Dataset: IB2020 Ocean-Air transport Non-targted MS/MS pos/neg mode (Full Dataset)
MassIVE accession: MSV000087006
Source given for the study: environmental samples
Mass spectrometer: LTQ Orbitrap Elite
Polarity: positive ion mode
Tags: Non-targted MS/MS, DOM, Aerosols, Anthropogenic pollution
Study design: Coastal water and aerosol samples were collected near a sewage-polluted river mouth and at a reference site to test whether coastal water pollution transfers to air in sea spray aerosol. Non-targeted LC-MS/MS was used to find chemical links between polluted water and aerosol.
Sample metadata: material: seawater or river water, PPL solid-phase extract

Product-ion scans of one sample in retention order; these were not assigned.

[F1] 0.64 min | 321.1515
mass	321.182	321.150	321.112	320.186	320.150	320.115
I	0.071	1.000	0.038	0.053	0.042	0.008

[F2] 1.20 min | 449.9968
mass	450.003	432.139	432.094	414.126	404.140	404.099	390.125	388.150	386.129	384.903	343.127	265.038	221.049	59.060
I	0.199	0.305	0.132	0.073	0.086	0.114	0.085	0.049	0.073	0.051	0.070	1.000	0.650	0.240

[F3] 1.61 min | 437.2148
mass	437.214	419.201	419.142	419.095	401.090	391.107	375.111	374.122	373.134	373.096	359.122	345.098	243.099	217.103
I	1.000	0.056	0.048	0.037	0.012	0.031	0.010	0.009	0.017	0.023	0.006	0.011	0.226	0.102

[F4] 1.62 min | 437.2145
mass	437.213	419.206	419.143	419.096	401.133	401.093	391.150	391.109	377.131	373.099	359.084	345.102	243.099	217.103
I	1.000	0.049	0.076	0.081	0.028	0.041	0.038	0.067	0.025	0.059	0.023	0.034	0.233	0.113

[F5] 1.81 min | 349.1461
mass	349.144	331.127	331.089	321.108	305.148	303.126	303.101	217.104
I	1.000	0.032	0.017	0.008	0.006	0.010	0.011	0.103

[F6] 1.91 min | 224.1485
mass	206.152	206.115	206.079	206.043	196.095	196.058	188.105	182.079	178.121	178.084	178.048	164.069	160.110	150.090
I	0.131	0.472	1.000	0.310	0.284	0.164	0.150	0.136	0.210	0.407	0.121	0.146	0.129	0.103

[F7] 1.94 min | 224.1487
mass	206.153	206.115	206.079	206.043	196.096	196.059	180.101	178.121	178.085	178.049	164.107	164.070	160.112	150.091
I	0.141	0.291	1.000	0.228	0.211	0.128	0.114	0.245	0.407	0.122	0.089	0.112	0.137	0.080

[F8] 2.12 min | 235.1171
mass	218.081	217.133	217.096	217.060	216.960	207.113	207.078	203.081	190.086	189.102	189.090	175.074	151.038	111.053
I	0.097	0.126	1.000	0.087	0.242	0.134	0.114	0.226	0.089	0.084	0.094	0.114	0.745	0.220

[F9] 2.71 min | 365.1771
mass	365.176	348.171	347.166	347.126
I	1.000	0.046	0.438	0.017

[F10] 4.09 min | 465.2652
mass	465.345	465.262	465.215
I	0.028	0.551	1.000

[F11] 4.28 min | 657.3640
mass	657.362
I	1.000

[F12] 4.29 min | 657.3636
mass	657.500	657.461	657.363
I	0.032	0.030	1.000

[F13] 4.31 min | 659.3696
mass	659.369	658.366
I	1.000	0.869

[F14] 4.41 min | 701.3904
mass	701.539	701.494	701.388
I	0.027	0.030	1.000

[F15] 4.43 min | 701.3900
mass	701.389
I	1.000

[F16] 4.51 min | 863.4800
mass	863.685	863.616	863.477
I	0.041	0.053	1.000

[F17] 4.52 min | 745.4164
mass	745.581	745.528	745.414
I	0.031	0.031	1.000

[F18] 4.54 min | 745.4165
mass	745.582	745.529	745.415
I	0.033	0.032	1.000

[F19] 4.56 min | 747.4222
mass	747.420	746.418
I	0.972	1.000

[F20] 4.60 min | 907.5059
mass	907.725	907.656	907.503
I	0.028	0.032	1.000

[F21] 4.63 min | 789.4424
mass	789.621	789.563	789.441
I	0.029	0.030	1.000

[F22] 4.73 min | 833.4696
mass	833.664	833.600	833.467
I	0.036	0.039	1.000

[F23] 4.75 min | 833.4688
mass	833.663	833.601	833.466
I	0.034	0.030	1.000

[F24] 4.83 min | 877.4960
mass	877.706	877.643	877.493
I	0.033	0.030	1.000

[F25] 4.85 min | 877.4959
mass	877.493	481.257
I	1.000	0.005

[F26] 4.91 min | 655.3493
mass	655.347
I	1.000

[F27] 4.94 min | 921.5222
mass	921.747	921.673	921.519
I	0.040	0.045	1.000

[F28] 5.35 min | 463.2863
mass	463.287	463.217
I	1.000	0.120

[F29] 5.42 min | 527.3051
mass	527.296	527.219	526.289	526.232
I	0.389	0.143	1.000	0.127

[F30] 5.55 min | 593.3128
mass	593.311	143.117
I	1.000	0.006

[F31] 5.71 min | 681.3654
mass	681.508	681.363
I	0.030	1.000

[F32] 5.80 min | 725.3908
mass	725.547	725.388
I	0.028	1.000

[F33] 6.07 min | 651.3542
mass	651.352
I	1.000

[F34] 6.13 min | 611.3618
mass	515.082	411.436	390.368	349.179	328.261	305.151	296.131	285.169	267.155	205.121	163.926	89.058	63.028	59.037
I	0.118	0.128	0.125	0.297	0.109	0.232	0.125	1.000	0.237	0.190	0.114	0.164	0.183	0.102

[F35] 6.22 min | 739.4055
mass	739.568	739.519	739.404
I	0.031	0.029	1.000

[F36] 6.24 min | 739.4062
mass	739.404
I	1.000

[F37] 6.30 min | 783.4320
mass	783.610	783.551	783.430
I	0.035	0.044	1.000

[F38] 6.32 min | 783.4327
mass	783.428	782.411
I	1.000	0.053

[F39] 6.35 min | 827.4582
mass	827.650	827.456
I	0.029	1.000

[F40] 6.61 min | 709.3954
mass	709.394
I	1.000

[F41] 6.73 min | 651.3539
mass	651.389	650.381
I	1.000	0.055

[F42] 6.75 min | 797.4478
mass	797.445	668.372
I	1.000	0.017

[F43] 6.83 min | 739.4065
mass	739.421	738.404
I	1.000	0.032

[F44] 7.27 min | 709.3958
mass	709.548	709.394
I	0.030	1.000

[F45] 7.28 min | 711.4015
mass	711.400	710.397
I	1.000	0.854

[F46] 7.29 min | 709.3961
mass	709.393
I	1.000

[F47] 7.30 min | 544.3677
mass	532.171	527.996	490.325	199.132	196.015	167.932	158.156	155.068	139.076	138.081	102.975	100.128	88.967
I	0.114	0.152	0.088	1.000	0.081	0.091	0.087	0.078	0.076	0.074	0.087	0.084	0.082

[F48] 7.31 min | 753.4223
mass	753.421
I	1.000

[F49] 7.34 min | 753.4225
mass	753.588	753.420
I	0.031	1.000

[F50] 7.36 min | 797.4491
mass	797.629	797.446
I	0.028	1.000

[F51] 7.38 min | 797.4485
mass	797.445	595.321
I	1.000	0.005

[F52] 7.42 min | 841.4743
mass	841.672	841.473
I	0.030	1.000

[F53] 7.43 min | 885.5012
mass	885.499
I	1.000

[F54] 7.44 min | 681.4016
mass	681.399	463.250
I	1.000	0.007

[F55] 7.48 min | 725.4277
mass	725.426
I	1.000

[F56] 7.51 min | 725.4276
mass	725.585	725.425
I	0.030	1.000

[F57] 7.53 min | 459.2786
mass	459.254
I	1.000

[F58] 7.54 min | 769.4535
mass	769.625	769.573	769.451
I	0.034	0.035	1.000

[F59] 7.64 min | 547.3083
mass	547.306
I	1.000

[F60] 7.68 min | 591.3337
mass	591.332
I	1.000

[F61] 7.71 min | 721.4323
mass	721.430	686.249	560.030	526.277	497.947	450.823	419.852	415.885	248.121	182.844	143.118	134.015	65.943	54.054
I	1.000	0.010	0.010	0.009	0.009	0.009	0.009	0.010	0.008	0.008	0.013	0.009	0.009	0.008

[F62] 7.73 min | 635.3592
mass	635.358
I	1.000

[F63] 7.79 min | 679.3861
mass	679.390
I	1.000

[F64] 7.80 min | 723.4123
mass	723.410	507.276
I	1.000	0.005

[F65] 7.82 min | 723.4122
mass	723.412	507.273
I	1.000	0.006

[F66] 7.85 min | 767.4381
mass	767.630	767.438
I	0.027	1.000

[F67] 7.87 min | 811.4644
mass	811.648	811.464
I	0.031	1.000

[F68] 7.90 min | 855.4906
mass	855.494	525.288	437.236
I	1.000	0.015	0.017

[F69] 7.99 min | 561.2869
mass	561.354	561.285
I	0.034	1.000

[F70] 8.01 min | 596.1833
mass	578.324	327.249	309.241
I	1.000	0.250	0.922

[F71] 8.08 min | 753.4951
mass	753.493
I	1.000

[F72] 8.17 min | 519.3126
mass	519.310	375.197
I	1.000	0.026

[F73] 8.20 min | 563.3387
mass	563.332	419.223
I	1.000	0.015

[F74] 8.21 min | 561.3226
mass	561.321	419.223
I	1.000	0.019

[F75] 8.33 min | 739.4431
mass	739.605	739.441
I	0.027	1.000

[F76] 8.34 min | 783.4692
mass	783.646	783.466
I	0.031	1.000

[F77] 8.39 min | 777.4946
mass	777.494	670.605	668.727	482.260	481.258	480.247	479.244	431.813	393.204	272.971	268.955	248.313	228.235	160.984
I	1.000	0.010	0.010	0.042	0.088	0.094	0.187	0.010	0.019	0.010	0.009	0.011	0.009	0.009

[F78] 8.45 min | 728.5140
mass	700.732	696.414	600.337	570.151	557.582	496.798	402.781	335.902	247.782	239.205	192.002	186.131	83.069	51.935
I	0.597	1.000	0.623	0.590	0.615	0.566	0.524	0.511	0.502	0.561	0.546	0.513	0.576	0.573

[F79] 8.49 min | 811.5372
mass	811.534
I	1.000

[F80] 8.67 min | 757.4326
mass	757.430	559.502	550.819	437.236	412.471	243.119	185.884
I	1.000	0.005	0.005	0.019	0.005	0.005	0.007

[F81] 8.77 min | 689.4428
mass	689.440	393.208	391.191	119.834
I	1.000	0.044	0.075	0.009

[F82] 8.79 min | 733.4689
mass	733.466	438.238	437.232	436.221	435.217	393.202
I	1.000	0.018	0.065	0.032	0.125	0.007

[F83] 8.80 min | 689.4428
mass	689.440	394.210	393.207	392.196	391.191
I	1.000	0.007	0.053	0.020	0.105

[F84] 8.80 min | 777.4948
mass	777.493	482.266	481.260	480.246	479.243	437.231	393.206	349.180	319.904
I	1.000	0.021	0.067	0.043	0.123	0.012	0.010	0.009	0.006

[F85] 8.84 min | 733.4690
mass	733.467	561.353	438.237	437.233	436.221	435.218	393.208
I	1.000	0.006	0.013	0.054	0.034	0.097	0.006

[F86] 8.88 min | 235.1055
mass	235.105	152.042	151.038	111.053
I	1.000	0.025	0.495	0.197

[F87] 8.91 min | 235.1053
mass	235.105	152.041	151.038	111.053
I	1.000	0.015	0.460	0.166

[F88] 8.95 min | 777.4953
mass	777.492	561.363	481.254	480.240	479.243	363.081	318.306	224.278	199.230	67.980	59.961	57.027	51.928
I	1.000	0.010	0.015	0.010	0.020	0.010	0.008	0.010	0.008	0.009	0.008	0.009	0.008

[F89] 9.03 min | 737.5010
mass	737.498
I	1.000

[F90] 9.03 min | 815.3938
mass	777.479	735.473	733.467	687.410	553.275	533.328	501.144	437.230	435.213	340.255	339.250	298.345
I	0.023	0.108	1.000	0.075	0.035	0.074	0.027	0.043	0.027	0.060	0.049	0.022

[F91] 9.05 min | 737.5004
mass	737.661	737.498
I	0.035	1.000
